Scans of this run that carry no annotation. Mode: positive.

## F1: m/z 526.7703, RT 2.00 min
110.054 459
129.085 354
188.059 233
203.092 999
223.146 289
242.146 218
244.117 231
341.209 412
361.186 210
412.223 294

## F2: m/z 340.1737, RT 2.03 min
86.040 984
86.075 449
110.053 999
120.064 865
130.034 449
175.105 656
244.118 507
266.115 786
305.125 984
323.139 727

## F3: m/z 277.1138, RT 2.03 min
84.062 400
86.077 138
100.006 311
112.004 352
119.030 192
120.063 999
139.072 135
158.014 245
166.068 129
205.087 152

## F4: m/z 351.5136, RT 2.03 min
84.024 121
110.053 297
116.054 221
129.089 174
136.060 179
173.115 999
174.114 124
188.056 150
201.111 175
205.086 137

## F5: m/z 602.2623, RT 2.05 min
147.061 449
155.064 250
171.062 375
173.104 165
204.092 155
244.118 730
245.121 272
260.092 191
414.194 999
600.306 159

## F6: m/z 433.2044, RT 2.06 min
86.077 55
129.086 46
144.067 54
146.045 383
147.049 48
159.075 56
188.057 999
189.061 234
190.063 44
205.086 192

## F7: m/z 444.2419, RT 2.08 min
86.077 374
130.034 186
147.061 479
173.116 276
185.150 117
213.075 112
227.092 150
230.102 427
244.118 999
245.124 137

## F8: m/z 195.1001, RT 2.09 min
84.062 78
98.041 999
99.045 155
102.006 79
107.033 182
120.064 113
135.029 509
147.039 58
151.108 70
195.100 606

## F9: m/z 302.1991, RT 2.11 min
84.061 118
86.039 107
86.077 999
87.079 245
113.052 150
129.084 118
145.085 117
161.062 109
199.169 118
245.120 166

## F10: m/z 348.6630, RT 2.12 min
98.040 176
110.053 417
116.053 999
129.086 185
136.059 247
157.083 719
173.112 191
205.089 644
207.097 148
340.121 260

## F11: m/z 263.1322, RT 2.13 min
84.025 90
84.061 203
86.077 999
104.033 56
120.061 66
129.086 98
157.116 46
167.066 120
195.066 89
244.152 47

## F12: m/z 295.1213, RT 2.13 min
84.025 320
84.061 210
84.941 118
102.036 136
120.063 999
121.064 130
146.013 142
166.072 288
182.115 142
231.102 178

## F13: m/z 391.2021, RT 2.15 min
129.086 485
164.093 607
189.073 413
196.120 539
212.115 454
216.114 502
230.128 999
309.172 797
355.180 538
357.196 411

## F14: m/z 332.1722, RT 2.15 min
84.026 373
84.059 297
86.077 999
102.036 564
110.052 213
116.054 178
130.069 365
155.066 273
159.074 263
173.076 408

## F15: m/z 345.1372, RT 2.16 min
84.059 201
86.076 420
110.053 192
116.052 164
129.085 450
130.049 308
136.059 999
137.061 175
155.066 239
157.082 367

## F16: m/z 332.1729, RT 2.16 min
84.024 634
84.060 608
86.077 999
102.037 513
110.053 440
129.086 300
132.087 474
173.077 497
187.091 316
217.105 476

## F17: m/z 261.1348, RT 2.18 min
84.024 412
84.060 367
86.076 999
110.055 125
120.063 159
129.084 125
130.033 104
167.066 109
198.101 139
244.153 123

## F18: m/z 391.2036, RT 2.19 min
86.039 246
86.076 313
164.093 289
189.074 387
212.114 302
230.128 999
307.162 262
309.174 816
355.179 390
357.198 487

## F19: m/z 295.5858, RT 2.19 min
84.025 190
84.061 282
86.077 200
120.064 999
129.084 277
130.068 186
166.073 536
173.118 195
231.105 257
277.113 250

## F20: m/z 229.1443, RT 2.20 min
84.024 371
84.059 35
86.077 850
87.079 63
110.054 69
112.069 39
116.053 999
118.071 36
163.925 34
183.098 36

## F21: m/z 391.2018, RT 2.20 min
116.052 168
150.076 176
164.094 169
189.076 238
196.121 176
230.127 999
307.156 312
309.176 446
355.184 197
357.198 162

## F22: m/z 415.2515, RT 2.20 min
84.024 225
84.059 271
86.076 546
127.068 297
129.083 259
136.059 237
185.153 362
203.090 999
215.129 204
240.154 204

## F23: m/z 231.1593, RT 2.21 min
84.025 276
84.059 41
85.028 37
86.077 974
87.080 39
107.965 29
110.050 62
116.053 999
117.057 49
120.062 33

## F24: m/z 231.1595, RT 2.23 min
84.025 250
84.062 38
86.077 999
87.079 53
110.053 45
116.053 931
117.056 33
118.056 36
132.088 90
183.096 63

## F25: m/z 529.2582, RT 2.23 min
84.061 906
86.041 390
110.056 532
129.086 390
155.068 470
187.094 999
203.089 827
244.118 486
285.149 273
331.152 603

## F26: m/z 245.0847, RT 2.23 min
84.023 135
84.061 270
120.062 121
129.086 171
130.093 80
139.991 91
141.051 289
143.103 84
197.080 999
198.081 103

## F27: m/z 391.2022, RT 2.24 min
84.062 174
86.076 223
164.093 282
189.074 171
212.115 248
230.128 999
231.131 145
307.157 189
309.175 312
355.178 233

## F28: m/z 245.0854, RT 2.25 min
84.025 160
84.061 323
120.064 277
122.079 95
130.034 142
141.049 331
166.055 94
169.082 118
197.078 999
198.082 151

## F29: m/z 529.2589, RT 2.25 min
110.052 450
127.069 545
129.085 778
155.066 669
187.057 392
187.094 999
203.090 283
216.085 314
226.108 365
244.121 733

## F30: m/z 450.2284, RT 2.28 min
84.025 211
84.060 227
86.040 219
110.054 353
129.086 366
143.104 154
171.061 171
322.164 312
405.212 274
450.228 999

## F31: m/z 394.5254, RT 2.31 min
84.024 619
84.061 534
86.077 399
102.037 427
110.053 999
129.085 761
130.033 495
223.143 608
230.128 368
309.173 440

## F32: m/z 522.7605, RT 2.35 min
84.061 624
86.040 449
86.077 921
110.053 372
129.086 865
171.062 513
185.080 496
235.083 501
317.138 697
332.137 999

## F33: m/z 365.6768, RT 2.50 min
84.062 356
86.075 999
110.054 768
120.063 853
129.085 594
136.060 499
167.067 694
217.118 353
221.119 400
244.157 985

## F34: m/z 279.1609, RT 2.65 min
86.077 482
87.080 33
103.036 54
107.031 61
120.064 999
121.067 74
131.032 28
136.061 115
166.072 68
171.097 21

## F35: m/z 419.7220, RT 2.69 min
86.076 278
155.067 605
183.137 521
213.075 319
217.121 271
230.103 999
252.126 282
337.217 430
365.215 210
399.197 236

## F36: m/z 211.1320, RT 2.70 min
86.077 616
98.042 482
114.073 309
138.111 860
153.051 84
154.060 999
155.140 255
166.108 99
183.136 577
211.132 992

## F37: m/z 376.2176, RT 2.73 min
86.077 264
110.053 64
120.064 572
169.119 68
183.136 280
185.152 64
217.125 154
229.144 999
230.146 92
308.161 40

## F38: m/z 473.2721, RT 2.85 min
86.075 72
120.066 98
183.135 93
217.122 276
218.127 40
229.144 999
230.146 150
245.116 79
263.129 31
376.218 33

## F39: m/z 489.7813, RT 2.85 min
86.077 172
173.115 359
226.106 298
229.143 999
230.147 133
326.200 521
327.205 119
340.156 502
341.160 142
453.240 193

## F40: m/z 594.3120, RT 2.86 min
86.078 149
120.064 100
245.103 999
246.104 118
317.136 101
342.176 219
343.176 96
455.261 151
583.326 398
584.322 111

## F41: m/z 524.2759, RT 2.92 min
120.063 172
171.135 781
199.131 313
245.116 139
376.678 570
377.178 309
425.206 999
425.707 512
426.212 189
508.240 217

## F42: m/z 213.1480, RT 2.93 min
84.061 146
86.077 630
100.055 243
113.017 166
114.072 288
126.074 130
140.128 999
168.123 201
185.151 117
213.147 112

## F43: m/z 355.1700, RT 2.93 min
171.136 999
177.090 406
297.132 428
305.144 337
311.132 324
318.104 327
320.137 881
345.660 301
346.671 711
347.174 286

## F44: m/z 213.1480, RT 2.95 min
84.060 184
84.939 102
86.077 580
98.041 77
100.057 204
113.017 83
114.072 299
140.128 999
168.124 414
185.151 102

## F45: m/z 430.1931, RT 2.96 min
86.076 120
310.151 246
330.136 181
380.658 999
381.159 554
381.664 152
383.189 99
407.183 98
407.688 114
430.190 655

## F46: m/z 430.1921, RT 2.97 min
84.023 125
215.125 142
310.154 531
316.140 144
330.133 146
371.653 128
380.658 999
381.155 388
423.188 289
430.194 699

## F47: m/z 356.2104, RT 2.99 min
84.026 280
86.077 999
129.049 415
130.050 340
132.088 214
141.088 222
172.099 519
182.083 222
197.116 393
221.051 191

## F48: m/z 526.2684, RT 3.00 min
120.064 212
136.060 135
155.067 301
171.134 193
199.134 171
229.143 999
245.117 230
286.171 148
302.144 132
313.146 176

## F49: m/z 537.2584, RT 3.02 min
86.077 752
136.060 689
213.150 689
215.127 712
216.111 930
341.141 999
361.170 706
495.232 867
495.742 959
537.261 626

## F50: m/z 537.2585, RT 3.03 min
86.074 743
110.052 590
120.063 579
129.086 687
215.127 624
216.113 999
263.129 755
361.170 749
495.239 823
535.274 607

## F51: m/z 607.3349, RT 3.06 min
86.077 160
136.060 210
185.149 98
213.074 148
213.148 214
217.125 116
230.102 999
231.104 254
337.216 282
365.214 186

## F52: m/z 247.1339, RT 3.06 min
91.035 231
103.036 278
113.016 231
117.056 192
120.063 999
121.069 267
156.075 196
174.113 723
197.118 198
219.135 240

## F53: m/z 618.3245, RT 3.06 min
86.077 815
120.063 318
136.059 999
185.151 961
213.149 956
217.123 320
230.100 443
430.714 445
540.015 459
616.309 704

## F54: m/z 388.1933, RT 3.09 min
86.077 381
171.137 999
177.090 386
320.138 607
342.174 365
346.673 368
347.173 490
361.657 589
368.665 850
369.165 685

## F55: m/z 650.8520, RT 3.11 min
173.114 114
183.135 125
201.111 266
230.103 999
231.109 115
244.120 124
300.183 258
337.216 329
365.211 249
594.322 174

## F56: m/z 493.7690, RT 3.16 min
116.052 999
120.067 325
136.059 792
155.069 375
235.133 364
245.117 290
263.132 342
337.217 833
365.216 278
399.201 359

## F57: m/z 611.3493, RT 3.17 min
86.076 164
101.054 95
120.064 104
129.084 122
169.118 105
197.116 112
245.102 999
246.105 124
296.185 164
583.325 115

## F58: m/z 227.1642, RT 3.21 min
79.035 60
86.077 999
98.076 169
114.075 274
125.055 96
128.924 58
154.143 475
182.142 166
199.167 228
227.164 114

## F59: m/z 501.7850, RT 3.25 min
86.077 515
110.052 206
136.061 610
185.150 411
213.147 203
229.145 999
245.116 269
286.165 305
287.165 210
383.219 360

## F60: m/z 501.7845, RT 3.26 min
86.077 432
136.060 486
155.066 444
185.152 829
213.147 314
217.123 330
229.142 999
230.145 233
245.119 410
383.223 548

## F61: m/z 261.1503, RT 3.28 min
86.075 65
103.038 85
113.016 87
114.072 209
120.064 999
121.067 139
132.067 85
188.130 312
216.130 104
261.149 127

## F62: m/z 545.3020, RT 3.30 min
136.060 441
155.067 269
173.114 633
201.111 809
217.121 478
229.142 999
245.116 355
300.188 255
383.226 547
384.223 246

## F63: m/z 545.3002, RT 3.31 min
86.077 380
116.054 290
136.060 264
173.115 781
201.110 999
217.124 280
229.146 639
383.222 709
384.225 347
453.214 375

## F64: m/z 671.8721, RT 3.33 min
120.068 246
129.087 469
169.119 869
197.115 999
227.094 269
296.188 425
297.189 315
341.180 412
395.267 391
671.868 519

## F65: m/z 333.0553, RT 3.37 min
97.049 149
120.060 119
130.048 207
158.910 127
176.936 146
193.022 132
200.977 138
205.081 152
246.906 135
333.055 999

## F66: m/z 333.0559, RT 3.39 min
99.026 92
130.048 394
131.053 119
131.997 99
190.962 101
199.892 81
210.078 95
240.007 93
296.113 115
333.055 999

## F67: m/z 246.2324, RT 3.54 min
85.081 48
88.056 169
98.041 29
102.074 48
106.068 143
135.973 33
202.204 62
228.221 168
229.220 57
246.232 999

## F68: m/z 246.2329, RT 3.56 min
88.056 149
92.865 48
102.073 98
106.066 216
120.062 62
198.123 45
202.204 78
203.209 69
228.221 551
246.232 999

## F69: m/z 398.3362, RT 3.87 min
75.006 108
82.923 97
202.102 116
216.096 173
222.891 136
252.964 99
314.889 112
316.966 99
339.279 105
398.333 999

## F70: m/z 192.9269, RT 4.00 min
83.909 81
98.041 75
105.054 81
107.030 373
109.945 68
135.029 999
136.029 111
141.953 76
150.881 76
161.946 98

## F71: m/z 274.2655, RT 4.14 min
84.939 66
88.055 122
102.072 50
106.068 132
119.067 43
140.899 43
230.241 45
256.252 130
257.252 59
274.265 999

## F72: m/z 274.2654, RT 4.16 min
85.081 12
88.056 101
99.968 10
102.073 44
106.069 117
212.228 14
230.238 42
256.253 154
257.257 28
274.265 999

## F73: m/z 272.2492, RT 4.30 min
84.938 159
86.039 134
88.058 198
100.057 378
106.070 312
254.239 999
255.241 115
256.254 323
270.304 151
272.252 351

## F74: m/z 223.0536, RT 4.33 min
101.932 216
107.065 233
134.913 233
138.994 284
151.922 221
158.955 221
170.916 227
191.994 352
207.023 999
208.997 715

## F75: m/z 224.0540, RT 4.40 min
82.044 152
84.941 168
102.929 156
139.039 230
147.091 242
168.016 152
190.987 457
207.022 999
209.002 792
209.999 156

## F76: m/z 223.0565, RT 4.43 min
81.047 175
84.940 182
90.957 147
110.958 147
119.066 129
133.910 136
190.987 692
195.106 164
207.020 999
208.999 929

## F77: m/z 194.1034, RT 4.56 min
97.974 89
107.032 797
108.036 119
131.993 68
134.057 72
135.029 999
136.029 87
146.013 84
157.937 78
194.105 97

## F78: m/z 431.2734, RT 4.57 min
90.956 122
110.052 50
168.850 61
196.075 56
212.125 57
248.907 56
275.976 54
352.917 50
370.883 69
431.273 999

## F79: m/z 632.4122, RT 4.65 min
337.247 45
355.256 999
356.259 242
373.268 186
374.271 48
431.271 137
447.238 116
465.250 209
466.249 62
483.259 43

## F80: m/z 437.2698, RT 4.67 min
246.147 71
355.260 999
356.262 225
357.266 120
409.177 406
410.180 158
427.186 103
428.187 106
429.221 69
434.274 143

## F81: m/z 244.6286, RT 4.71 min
81.049 277
105.051 160
107.067 183
170.064 299
196.081 205
197.096 216
206.103 377
215.108 342
224.114 999
233.120 366

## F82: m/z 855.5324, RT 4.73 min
431.276 345
447.245 507
448.233 120
453.257 353
465.250 641
466.250 226
483.257 189
484.261 117
651.898 98
855.533 999

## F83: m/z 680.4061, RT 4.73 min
319.236 115
355.256 999
356.259 340
373.266 433
374.277 117
447.240 187
465.247 142
632.409 159
632.909 172
651.884 96

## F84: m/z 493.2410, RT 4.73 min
411.215 267
429.228 251
430.228 206
431.273 865
432.277 150
447.240 869
448.245 229
465.249 999
466.257 497
483.266 146

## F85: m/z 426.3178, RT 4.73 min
107.067 80
147.101 96
213.152 131
245.140 94
337.244 68
355.257 999
356.260 304
393.209 156
411.221 184
412.224 61

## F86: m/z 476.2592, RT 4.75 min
213.157 106
355.260 999
356.260 432
429.229 150
432.274 447
433.279 284
447.235 630
448.241 171
465.248 854
466.254 395

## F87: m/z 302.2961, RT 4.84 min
88.054 90
106.069 108
170.080 46
188.915 51
244.092 86
261.952 51
284.284 135
285.295 93
300.304 52
302.297 999

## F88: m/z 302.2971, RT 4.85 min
88.056 181
106.066 146
107.070 62
158.126 62
188.130 57
240.255 47
259.068 44
284.288 319
295.076 55
302.298 999

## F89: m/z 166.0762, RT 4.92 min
79.034 69
84.940 999
86.936 105
95.041 109
120.026 82
120.062 161
121.058 82
122.996 125
124.072 115
136.008 90

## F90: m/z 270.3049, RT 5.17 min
102.109 61
138.082 27
171.914 32
186.209 225
187.220 30
189.043 24
194.939 24
206.921 21
208.937 22
270.307 999

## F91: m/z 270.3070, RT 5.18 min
88.058 13
102.109 36
110.075 11
111.026 14
184.193 62
186.180 12
186.210 306
187.214 100
254.234 11
270.307 999

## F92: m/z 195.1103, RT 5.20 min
77.020 121
107.034 999
108.040 239
121.062 100
135.028 868
135.084 150
136.028 237
138.945 171
174.959 105
181.021 137

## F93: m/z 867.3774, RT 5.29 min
90.957 59
226.937 85
272.169 49
453.164 999
454.169 389
455.162 121
517.254 46
573.216 71
643.062 43
774.332 52

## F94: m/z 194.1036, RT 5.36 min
77.017 177
84.939 79
97.022 67
107.031 861
134.930 65
135.004 85
135.028 999
150.034 77
163.093 83
191.027 89

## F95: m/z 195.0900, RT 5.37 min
77.018 59
91.034 198
107.031 389
108.034 61
124.094 65
134.928 71
135.028 999
136.030 196
189.062 64
193.121 61

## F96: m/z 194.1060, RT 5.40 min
98.043 69
107.030 398
116.955 47
121.066 71
125.091 79
135.029 999
136.032 83
175.063 56
194.104 47

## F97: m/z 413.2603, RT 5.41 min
90.955 70
104.045 98
107.064 63
119.070 999
128.939 75
135.064 118
148.969 70
289.930 76
353.951 78
361.016 81

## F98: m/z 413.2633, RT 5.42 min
87.026 100
107.077 110
119.068 999
135.066 329
136.905 84
158.948 80
183.101 82
286.866 78
334.859 88
413.261 523

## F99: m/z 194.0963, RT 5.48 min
77.020 57
79.033 76
84.939 146
98.039 57
105.054 88
107.031 999
135.028 885
137.158 41
192.095 50

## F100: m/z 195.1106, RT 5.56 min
95.029 60
107.031 306
112.071 55
135.005 74
135.027 999
136.031 55
137.082 120
149.080 60
151.106 60
177.042 55

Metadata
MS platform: maXis
Preparation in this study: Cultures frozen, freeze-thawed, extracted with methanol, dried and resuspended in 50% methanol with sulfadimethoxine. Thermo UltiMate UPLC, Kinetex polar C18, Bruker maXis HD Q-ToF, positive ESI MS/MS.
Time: 72 h anaerobic incubation
Medium: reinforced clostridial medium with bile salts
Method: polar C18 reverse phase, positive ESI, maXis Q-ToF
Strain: Prevotella sp. F0108
Run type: medium control
Extract: methanol
Title: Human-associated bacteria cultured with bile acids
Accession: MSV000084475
